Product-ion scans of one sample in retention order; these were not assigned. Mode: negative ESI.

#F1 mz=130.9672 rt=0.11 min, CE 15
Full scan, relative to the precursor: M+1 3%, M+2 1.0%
107.139 32
105.514 22
65.822 100

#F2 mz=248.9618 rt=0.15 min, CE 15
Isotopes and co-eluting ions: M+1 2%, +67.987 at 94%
205.442 100

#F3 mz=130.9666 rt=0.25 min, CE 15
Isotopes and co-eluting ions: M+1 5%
117.073 96
108.664 100
92.773 67
62.413 66
59.664 79

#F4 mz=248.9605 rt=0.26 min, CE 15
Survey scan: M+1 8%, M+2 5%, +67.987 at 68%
184.880 53
143.285 90
112.984 50
95.372 100

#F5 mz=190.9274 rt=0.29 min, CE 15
52.858 100

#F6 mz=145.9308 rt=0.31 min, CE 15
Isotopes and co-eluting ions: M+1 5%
92.401 100

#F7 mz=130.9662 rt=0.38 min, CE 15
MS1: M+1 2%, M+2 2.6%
118.878 100
116.187 79

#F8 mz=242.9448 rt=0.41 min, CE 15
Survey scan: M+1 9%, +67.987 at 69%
164.895 58
153.908 100
86.974 96

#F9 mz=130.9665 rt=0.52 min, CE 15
98.888 16
76.096 100
68.183 20
64.205 27

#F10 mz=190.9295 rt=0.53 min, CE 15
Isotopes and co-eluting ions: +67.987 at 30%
58.961 100

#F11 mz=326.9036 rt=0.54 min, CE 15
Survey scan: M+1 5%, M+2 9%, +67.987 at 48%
261.853 68
225.872 82
207.858 44
185.004 100
167.867 76
110.103 73
74.063 68

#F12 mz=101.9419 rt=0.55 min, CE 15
68.198 100

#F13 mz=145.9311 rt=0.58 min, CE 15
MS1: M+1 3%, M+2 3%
100.440 100

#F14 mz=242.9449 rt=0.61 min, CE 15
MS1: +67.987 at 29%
224.164 22
199.959 22
174.956 68
151.009 28
134.960 29
130.983 100
111.979 25
86.976 49

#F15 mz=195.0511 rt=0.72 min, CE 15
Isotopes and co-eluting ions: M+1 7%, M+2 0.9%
180.884 82
170.146 64
164.931 80
160.844 93
156.868 70
140.141 80
136.954 91
136.115 73
134.959 66
129.017 77
126.034 100
119.947 84
116.862 61
114.942 66
112.084 79
86.940 71
57.035 80
56.085 61

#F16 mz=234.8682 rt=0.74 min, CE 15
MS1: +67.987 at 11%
191.056 100
179.056 14
161.046 4
133.035 5
131.036 4
119.037 5
112.039 4
98.955 8
98.027 13
97.030 10
89.025 9
85.028 7
78.959 6
59.015 15

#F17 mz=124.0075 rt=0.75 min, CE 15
94.981 92
91.714 100
79.957 23

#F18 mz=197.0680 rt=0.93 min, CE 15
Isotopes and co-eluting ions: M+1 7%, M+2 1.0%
197.069 88
180.029 34
169.073 56
162.839 86
160.841 18
159.112 20
155.054 55
155.047 14
154.052 100
152.897 20
134.984 21
125.023 21
124.006 28
119.052 30
110.074 72
98.034 92

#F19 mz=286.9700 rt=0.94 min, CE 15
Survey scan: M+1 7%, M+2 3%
168.023 12
167.021 100
165.042 4
124.016 32
96.022 13

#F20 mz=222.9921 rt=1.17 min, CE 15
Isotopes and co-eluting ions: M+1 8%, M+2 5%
222.989 100
143.033 32
132.912 19
127.051 37
113.023 26
111.007 15
97.031 50
96.961 50
87.046 84
82.075 13
79.958 38
69.034 53

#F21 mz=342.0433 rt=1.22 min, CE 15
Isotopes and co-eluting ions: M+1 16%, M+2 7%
296.907 29
253.003 24
252.085 15
218.995 31
194.045 63
172.059 17
168.031 16
167.051 26
166.910 41
166.050 100
165.040 27
161.021 18
148.039 34
143.036 21
113.036 17
102.948 20
80.967 15
80.963 17

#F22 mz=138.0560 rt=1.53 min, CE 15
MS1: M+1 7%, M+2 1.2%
84.099 100

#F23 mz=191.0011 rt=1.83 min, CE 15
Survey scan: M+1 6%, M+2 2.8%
180.031 86
163.027 33
146.900 25
143.014 16
137.022 100
134.036 15
130.038 12
112.046 12
111.045 35
110.036 38
109.030 27
93.034 18
83.050 21

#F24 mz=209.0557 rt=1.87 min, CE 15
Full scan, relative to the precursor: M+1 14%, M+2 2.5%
198.132 12
195.049 21
193.071 30
183.087 31
168.065 55
167.032 21
166.098 16
166.051 10
164.072 10
152.046 20
145.072 23
139.038 16
137.024 11
137.018 18
123.041 12
111.044 100
99.044 18
98.061 19

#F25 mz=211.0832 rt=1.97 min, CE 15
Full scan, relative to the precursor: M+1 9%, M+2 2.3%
183.090 55
168.066 52
164.933 58
157.051 100
140.996 40
136.040 45
135.043 32
133.013 40
112.040 83
111.918 60
111.045 40
109.027 40
98.954 33
83.026 40
69.034 100

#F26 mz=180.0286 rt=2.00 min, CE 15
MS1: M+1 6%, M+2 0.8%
180.028 12
164.033 7
163.031 7
138.026 12
137.023 100
135.045 17
124.063 5
124.013 9
123.047 20
122.037 5
112.041 4
109.027 7
108.020 5
107.049 5
93.034 4

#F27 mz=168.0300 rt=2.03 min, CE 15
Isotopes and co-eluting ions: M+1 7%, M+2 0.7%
152.012 80
122.874 100
82.030 72
80.053 72

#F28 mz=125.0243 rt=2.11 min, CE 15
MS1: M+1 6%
105.693 100

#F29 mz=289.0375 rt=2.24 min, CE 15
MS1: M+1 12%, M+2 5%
211.102 9
211.097 18
209.044 70
204.106 7
203.071 14
194.021 57
179.034 13
167.070 7
165.055 29
151.039 24
151.033 7
150.032 100
137.061 83
135.045 45
125.021 7
123.046 12
122.037 16
119.049 8

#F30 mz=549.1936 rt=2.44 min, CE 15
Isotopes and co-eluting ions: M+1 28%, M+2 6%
549.190 13
265.108 4
264.105 12
263.103 75
245.093 6
146.065 5
145.061 100
128.036 5
127.051 21

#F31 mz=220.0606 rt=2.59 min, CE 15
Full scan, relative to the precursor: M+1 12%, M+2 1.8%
193.084 46
181.084 41
176.907 41
176.070 100
175.076 49
161.097 49
153.000 46
137.061 54
137.023 46
134.060 37
121.079 54
110.036 56
80.049 51

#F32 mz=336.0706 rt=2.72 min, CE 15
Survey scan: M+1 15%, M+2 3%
293.102 68
292.015 80
279.103 66
250.065 68
247.999 86
239.069 100
225.864 58
217.087 58
212.077 73
193.067 92
163.013 51
162.063 58
155.104 59
153.064 55
130.086 83
113.025 77
92.051 66
77.040 69

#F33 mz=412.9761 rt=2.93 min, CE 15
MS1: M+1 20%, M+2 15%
386.709 5
367.120 5
195.063 12
189.007 4
188.010 12
187.007 100
127.077 7
124.008 5
113.025 11
107.050 26
85.031 5

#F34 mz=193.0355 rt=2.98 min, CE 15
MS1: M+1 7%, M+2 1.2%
180.026 4
151.057 5
151.052 4
150.057 46
148.044 5
148.038 8
136.053 11
121.029 20
108.025 5
107.049 13
93.035 100

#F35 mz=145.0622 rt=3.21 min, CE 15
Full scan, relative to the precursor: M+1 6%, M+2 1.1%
114.265 100

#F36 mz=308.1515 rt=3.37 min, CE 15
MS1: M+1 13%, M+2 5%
308.151 100
270.088 5
244.838 5
243.101 3
231.008 3
230.089 3
229.086 23
226.148 4
215.062 4
214.063 13
213.057 6
173.099 5
169.922 3
141.994 3
132.044 9
130.966 4
86.976 3
60.016 3

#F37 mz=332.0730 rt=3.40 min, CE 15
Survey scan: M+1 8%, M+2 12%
267.135 11
260.971 11
259.061 13
254.051 18
253.105 29
253.050 100
226.063 7
209.059 12
189.077 9
175.038 8
161.020 10
145.063 25
139.111 9
135.045 8
133.030 16
132.024 9
91.020 10
80.965 12

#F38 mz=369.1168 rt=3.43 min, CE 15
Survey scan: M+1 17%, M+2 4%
369.117 7
289.108 13
259.096 11
197.118 6
194.090 20
194.047 7
193.086 100
178.066 14
178.060 9
175.079 9
149.099 6
149.022 7
139.066 6
137.062 9
121.032 6
113.024 15
106.069 9
87.007 7

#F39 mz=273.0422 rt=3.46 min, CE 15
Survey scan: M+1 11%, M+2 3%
257.095 10
212.052 10
209.256 9
206.072 8
204.064 13
195.067 11
194.088 9
193.087 100
193.049 53
192.080 9
180.040 8
175.076 20
161.026 8
149.095 11
133.030 9
128.050 11
108.022 10
79.053 11

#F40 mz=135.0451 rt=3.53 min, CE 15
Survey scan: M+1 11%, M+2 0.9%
135.045 86
87.328 100

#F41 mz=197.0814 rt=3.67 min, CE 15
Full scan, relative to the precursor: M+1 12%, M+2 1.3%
197.081 100
153.095 72

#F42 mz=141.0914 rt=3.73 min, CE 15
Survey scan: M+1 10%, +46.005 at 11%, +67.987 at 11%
100.078 100

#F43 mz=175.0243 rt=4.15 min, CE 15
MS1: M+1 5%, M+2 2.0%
133.069 100

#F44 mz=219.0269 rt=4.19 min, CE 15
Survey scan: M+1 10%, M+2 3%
189.067 12
161.064 14
151.044 10
151.036 14
142.965 14
138.067 10
137.061 100
133.029 14
128.848 21
121.030 18
117.036 11
107.052 16
94.036 36
93.038 74

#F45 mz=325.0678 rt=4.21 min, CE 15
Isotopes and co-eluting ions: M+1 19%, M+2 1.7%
253.176 36
249.100 33
247.093 100
245.118 38
245.082 48
239.128 48
239.106 68
217.120 44
212.060 43
206.180 35
203.068 30
201.092 38
185.061 29
184.013 29
161.024 42
153.052 39
123.044 61
106.063 30

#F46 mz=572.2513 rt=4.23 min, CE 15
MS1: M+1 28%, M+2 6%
572.251 100
525.264 4
488.314 3
469.956 3
419.511 3
411.248 3
410.018 3
407.170 3
403.100 3
397.313 7
350.088 6
261.237 5
254.917 3
197.994 3
165.144 3
165.046 3
151.934 3
96.961 7

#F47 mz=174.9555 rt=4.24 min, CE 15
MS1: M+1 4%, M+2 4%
134.059 72
118.964 50
84.017 97
73.981 100

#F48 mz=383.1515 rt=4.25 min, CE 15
383.146 62
356.164 27
355.153 68
307.184 35
305.142 32
304.156 27
304.096 23
303.120 22
269.152 25
247.092 22
207.917 42
207.066 25
193.033 36
165.092 30
151.040 25
137.060 21
113.024 35
96.961 100

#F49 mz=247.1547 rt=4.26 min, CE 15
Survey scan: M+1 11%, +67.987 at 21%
247.154 79
229.142 60
219.027 52
216.065 36
191.035 48
190.002 83
177.078 52
177.055 100
175.085 30
175.081 94
157.065 55
148.055 79
139.981 55
135.077 88
133.031 45
130.095 36
123.005 38
106.068 69

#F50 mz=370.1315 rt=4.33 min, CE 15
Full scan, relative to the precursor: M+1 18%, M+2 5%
370.133 100
326.141 5
322.101 6
229.249 5
222.057 9
221.065 12
220.921 5
220.065 56
213.109 4
202.069 6
189.126 8
185.102 5
185.063 7
178.021 6
170.081 5
169.976 5
165.096 6
151.113 6

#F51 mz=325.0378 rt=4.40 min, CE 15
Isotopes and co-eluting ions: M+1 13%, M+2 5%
325.038 16
265.147 20
257.135 18
255.070 17
246.082 33
245.083 100
230.057 76
220.139 23
201.089 26
187.038 13
171.045 18
152.061 15
145.101 24
125.011 15
123.048 17
122.037 20
121.032 13
102.950 17

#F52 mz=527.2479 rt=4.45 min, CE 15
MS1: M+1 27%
493.109 10
459.076 8
370.967 9
353.134 9
350.198 6
328.144 7
321.203 9
319.190 100
319.062 7
317.000 7
295.097 14
265.105 11
206.974 18
199.128 7
174.956 15
160.040 7
151.113 6
113.023 6

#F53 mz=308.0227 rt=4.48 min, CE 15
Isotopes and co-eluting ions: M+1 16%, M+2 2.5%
267.114 26
265.143 31
265.103 34
263.091 38
247.095 55
229.085 44
221.109 27
214.062 59
214.028 37
187.058 41
186.059 95
186.054 100
177.023 32
174.051 42
173.095 63
153.125 34
151.924 50
97.027 51

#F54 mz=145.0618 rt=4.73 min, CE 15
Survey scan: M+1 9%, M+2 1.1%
100.936 64
81.215 100

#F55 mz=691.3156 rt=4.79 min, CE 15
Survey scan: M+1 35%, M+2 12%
625.184 29
580.050 17
572.220 21
556.145 26
500.247 28
347.161 16
345.152 100
341.083 23
326.069 26
319.185 26
318.135 34
311.021 33
242.942 33
240.098 25
225.081 21
219.063 28
173.045 28
163.041 26

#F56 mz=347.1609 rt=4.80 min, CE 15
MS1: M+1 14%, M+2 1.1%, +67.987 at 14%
279.137 41
238.124 20
237.124 78
215.004 26
202.130 18
182.015 15
177.094 20
176.080 14
172.089 14
159.046 25
157.121 33
135.048 30
125.024 36
123.082 15
113.028 22
108.046 100
89.011 17
87.003 26

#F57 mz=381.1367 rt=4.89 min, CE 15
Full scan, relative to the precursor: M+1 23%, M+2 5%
381.136 100
369.067 1
350.103 3
322.215 1
279.164 2
276.947 1
272.180 2
271.171 2
271.165 2
270.158 2
251.090 2
209.084 4
205.086 1
123.083 1
113.026 2
112.851 1
96.959 6
79.957 2

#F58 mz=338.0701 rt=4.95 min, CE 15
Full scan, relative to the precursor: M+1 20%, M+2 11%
259.117 15
258.114 100
246.052 5
216.106 4
216.099 4
212.037 8
187.039 9
165.093 6
159.046 17
146.036 7

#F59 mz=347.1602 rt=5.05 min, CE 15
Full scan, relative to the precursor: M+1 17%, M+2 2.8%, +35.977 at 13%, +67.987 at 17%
347.163 66
347.156 100
345.154 28
333.081 19
304.852 25
285.134 22
269.046 30
228.042 19
227.112 39
223.061 28
209.154 20
173.104 24
171.103 43
170.129 46
168.101 23
130.943 18
85.029 45
71.014 28

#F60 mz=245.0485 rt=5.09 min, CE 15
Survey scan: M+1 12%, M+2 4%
245.052 70
201.054 29
175.079 50
167.095 28
166.092 24
166.048 38
165.096 61
165.053 53
164.087 87
164.082 100
158.098 36
153.128 21
149.060 44
148.047 41
147.044 70
125.022 21
104.968 29
77.079 23

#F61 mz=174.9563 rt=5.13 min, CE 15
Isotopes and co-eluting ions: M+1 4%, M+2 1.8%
130.967 100

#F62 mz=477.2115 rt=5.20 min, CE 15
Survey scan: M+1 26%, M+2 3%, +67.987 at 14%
477.211 100
443.134 14
433.145 21
432.228 20
427.504 14
413.163 51
386.461 14
348.120 15
300.118 14
281.139 19
275.141 12
271.171 31
271.161 13
255.161 16
217.987 13
215.069 12
214.064 16
205.086 12

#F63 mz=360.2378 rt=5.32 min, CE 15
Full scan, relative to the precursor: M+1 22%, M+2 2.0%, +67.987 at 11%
360.238 100
301.161 19
297.201 11
294.131 11
288.088 14
284.095 10
278.828 13
238.049 12
227.857 10
214.146 17
207.934 10
184.135 28
167.021 11
158.939 17
143.047 20
136.926 13
71.053 11
67.899 20

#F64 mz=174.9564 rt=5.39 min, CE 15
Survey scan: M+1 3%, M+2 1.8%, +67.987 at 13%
146.961 100

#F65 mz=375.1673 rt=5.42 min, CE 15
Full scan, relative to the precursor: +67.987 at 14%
375.168 45
315.146 63
311.141 39
297.112 88
293.137 53
276.085 59
241.138 45
241.084 39
224.041 98
215.129 53
201.150 77
201.054 59
200.855 53
185.117 100
175.870 49
174.958 61
171.002 51
86.975 37

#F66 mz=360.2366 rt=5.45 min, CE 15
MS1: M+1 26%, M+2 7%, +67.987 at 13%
360.240 100
360.232 40
342.227 33
337.245 33
321.051 36
270.999 31
259.122 33
249.111 24
239.164 25
237.052 52
188.075 30
158.977 37
157.043 27
151.038 39
128.036 36
124.013 24
114.988 50
107.050 23

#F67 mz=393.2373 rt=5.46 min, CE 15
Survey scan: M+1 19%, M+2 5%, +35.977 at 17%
347.207 21
325.198 36
313.109 21
287.082 19
279.135 21
271.101 17
267.134 100
265.149 16
225.053 17
217.928 17
195.079 27
179.045 26
168.093 18
167.128 25
130.970 20
108.045 15
103.110 34
99.010 25

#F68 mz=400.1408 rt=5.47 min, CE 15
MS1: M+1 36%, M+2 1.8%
400.146 65
400.138 100
383.207 27
355.046 26
332.211 16
309.876 36
288.141 25
286.868 23
246.042 16
225.148 22
225.113 18
220.064 18
187.054 21
186.940 36
177.090 30
136.040 23
83.050 29
79.957 16

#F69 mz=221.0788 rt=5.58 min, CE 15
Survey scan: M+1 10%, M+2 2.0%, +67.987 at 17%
221.081 62
193.085 53
179.204 44
149.058 100
103.064 44
75.997 56

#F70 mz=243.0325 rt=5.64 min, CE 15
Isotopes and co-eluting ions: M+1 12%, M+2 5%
212.062 4
163.075 22
149.059 17
148.052 100
121.030 5

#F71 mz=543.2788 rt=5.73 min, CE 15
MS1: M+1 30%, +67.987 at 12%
543.280 100
525.268 1
461.142 1
425.255 1
337.238 1
113.025 1
85.030 1
75.009 1

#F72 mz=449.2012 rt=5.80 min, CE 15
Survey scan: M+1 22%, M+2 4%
449.204 100
408.206 42
385.172 40
383.151 40
364.844 35
315.186 73
273.173 67
237.153 51
237.147 35
235.101 33
227.966 51
194.076 46
174.034 35
173.055 51
160.113 69
117.019 58
113.023 33
85.029 40

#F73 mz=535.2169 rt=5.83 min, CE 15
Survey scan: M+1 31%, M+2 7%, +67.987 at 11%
535.217 100
519.307 3
489.892 2
477.804 3
423.319 3
388.077 2
379.172 2
360.159 2
341.173 3
338.221 3
329.173 3
311.159 3
243.140 7
138.063 2
136.089 4
113.097 3
113.024 2
87.010 2

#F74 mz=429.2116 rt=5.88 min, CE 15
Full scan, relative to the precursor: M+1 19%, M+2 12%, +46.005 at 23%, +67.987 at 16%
365.057 27
347.165 26
318.045 15
256.159 15
256.075 15
255.162 100
255.154 16
251.133 17
221.081 16
213.046 16
211.076 22
209.156 15
200.106 16
151.062 19
129.019 21
113.026 31
96.961 40
85.029 31

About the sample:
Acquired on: Waters SYNAPT G2-S
